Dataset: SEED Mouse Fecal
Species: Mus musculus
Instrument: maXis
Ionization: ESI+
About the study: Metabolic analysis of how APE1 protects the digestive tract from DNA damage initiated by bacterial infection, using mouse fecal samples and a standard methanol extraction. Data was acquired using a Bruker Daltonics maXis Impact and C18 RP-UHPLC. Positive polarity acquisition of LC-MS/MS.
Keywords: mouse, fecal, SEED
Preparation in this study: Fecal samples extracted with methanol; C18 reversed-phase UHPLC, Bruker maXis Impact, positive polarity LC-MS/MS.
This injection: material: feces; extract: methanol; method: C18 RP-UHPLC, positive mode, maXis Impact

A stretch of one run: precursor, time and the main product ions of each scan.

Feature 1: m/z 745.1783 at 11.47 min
123.041 , 1
137.057 , 1
179.066 , 1
181.083 , 1
195.096 , 1
197.076 , 1
209.080 , 1
223.094 , 1
237.109 , 1
255.121 , 1
267.121 , 1
271.117 , 1
295.152 , 1
329.156 , 1
385.183 , 1
399.194 , 1
725.498 , 1
725.836 , 1
741.670 , 1
742.625 , 1
742.668 , 1
743.401 , 1
743.626 , 1
745.178 , 100

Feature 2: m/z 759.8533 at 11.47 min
123.042 , 4
137.057 , 3
179.068 , 2
181.083 , 3
193.084 , 2
195.098 , 3
197.079 , 4
209.079 , 2
211.092 , 2
226.953 , 1
237.109 , 2
251.126 , 2
253.142 , 2
255.118 , 2
269.133 , 2
295.151 , 2
329.156 , 3
387.198 , 2
399.199 , 1
403.191 , 2
756.512 , 2
756.675 , 2
757.391 , 3
757.520 , 4
757.613 , 2
757.673 , 2
758.017 , 2
759.852 , 100

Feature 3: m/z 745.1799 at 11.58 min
123.042 , 1
137.060 , 1
181.082 , 1
197.079 , 1
237.109 , 1
255.118 , 1
329.156 , 1
385.182 , 1
745.180 , 100

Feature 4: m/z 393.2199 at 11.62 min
90.978 , 29
123.042 , 25
163.073 , 29
164.081 , 21
177.087 , 30
179.067 , 22
181.085 , 22
193.082 , 37
205.085 , 26
207.100 , 33
209.078 , 76
221.114 , 36
223.096 , 24
237.109 , 47
251.126 , 39
263.128 , 24
265.104 , 20
267.127 , 28
277.145 , 24
281.140 , 22
317.177 , 25
319.187 , 26
323.145 , 27
333.169 , 32
333.208 , 39
335.186 , 44
391.180 , 45
391.211 , 100

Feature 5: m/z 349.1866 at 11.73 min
123.042 , 4
153.048 , 1
163.072 , 2
179.070 , 3
181.089 , 2
193.084 , 4
205.081 , 1
209.079 , 4
221.114 , 4
223.093 , 3
231.101 , 2
233.117 , 2
235.095 , 2
235.130 , 3
237.110 , 3
261.180 , 2
279.155 , 2
283.119 , 1
289.144 , 3
291.154 , 4
291.230 , 2
293.138 , 8
293.168 , 3
333.162 , 1
347.178 , 4
347.216 , 3
347.255 , 4
349.185 , 100

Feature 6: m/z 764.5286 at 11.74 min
123.041 , 2
132.984 , 1
137.057 , 1
181.082 , 1
183.064 , 1
193.087 , 1
197.078 , 1
223.094 , 1
226.951 , 1
237.111 , 1
255.119 , 1
295.150 , 1
311.151 , 1
329.159 , 1
381.188 , 1
385.181 , 1
403.195 , 1
443.227 , 1
455.229 , 1
457.246 , 1
744.846 , 1
745.172 , 1
745.512 , 1
761.405 , 1
762.258 , 1
762.504 , 1
764.527 , 100

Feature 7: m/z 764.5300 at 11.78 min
123.041 , 1
137.055 , 1
195.098 , 1
197.080 , 1
209.079 , 1
223.093 , 1
226.951 , 1
237.107 , 1
255.126 , 1
271.115 , 1
329.158 , 1
369.189 , 1
425.216 , 1
762.502 , 1
764.529 , 100

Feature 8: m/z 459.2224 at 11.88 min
123.041 , 100
125.020 , 13
137.057 , 71
138.063 , 15
139.073 , 17
179.070 , 19
181.084 , 60
183.065 , 42
193.084 , 37
195.099 , 18
197.079 , 44
209.079 , 18
211.093 , 25
221.113 , 14
223.094 , 30
237.112 , 33
251.124 , 24
253.105 , 14
253.143 , 14
255.120 , 58
267.120 , 19
269.136 , 22
325.165 , 16
329.158 , 16
369.191 , 16
457.244 , 24
457.347 , 17
459.220 , 16

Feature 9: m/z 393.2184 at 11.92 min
90.977 , 24
123.041 , 62
137.059 , 27
165.051 , 22
177.087 , 23
179.067 , 23
181.081 , 36
183.061 , 26
191.029 , 25
193.084 , 55
205.084 , 32
207.098 , 35
209.078 , 27
221.077 , 28
221.114 , 39
223.095 , 89
235.131 , 23
237.109 , 45
249.114 , 24
251.126 , 23
265.107 , 24
293.142 , 28
323.146 , 27
333.166 , 27
333.198 , 29
335.181 , 37
391.206 , 100
391.240 , 80

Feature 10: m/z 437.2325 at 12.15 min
121.065 , 3
123.041 , 9
169.046 , 3
179.068 , 3
181.081 , 4
184.888 , 11
191.065 , 4
193.084 , 7
195.099 , 5
207.098 , 3
209.079 , 9
223.094 , 4
235.096 , 3
235.131 , 4
237.109 , 5
239.124 , 2
249.107 , 5
251.125 , 3
255.119 , 3
265.138 , 3
267.116 , 5
277.136 , 3
279.151 , 2
307.152 , 4
349.164 , 2
435.207 , 6
435.235 , 6
437.235 , 100

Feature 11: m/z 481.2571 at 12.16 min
121.062 , 3
123.041 , 11
132.988 , 2
137.057 , 4
151.073 , 2
165.054 , 3
177.087 , 2
179.068 , 5
181.083 , 8
193.084 , 5
195.095 , 3
209.078 , 3
221.117 , 4
223.094 , 3
235.093 , 2
235.131 , 4
237.111 , 7
249.110 , 2
251.127 , 3
253.101 , 2
267.122 , 2
277.141 , 2
295.117 , 2
295.153 , 3
323.145 , 2
479.193 , 3
479.243 , 7
481.262 , 100
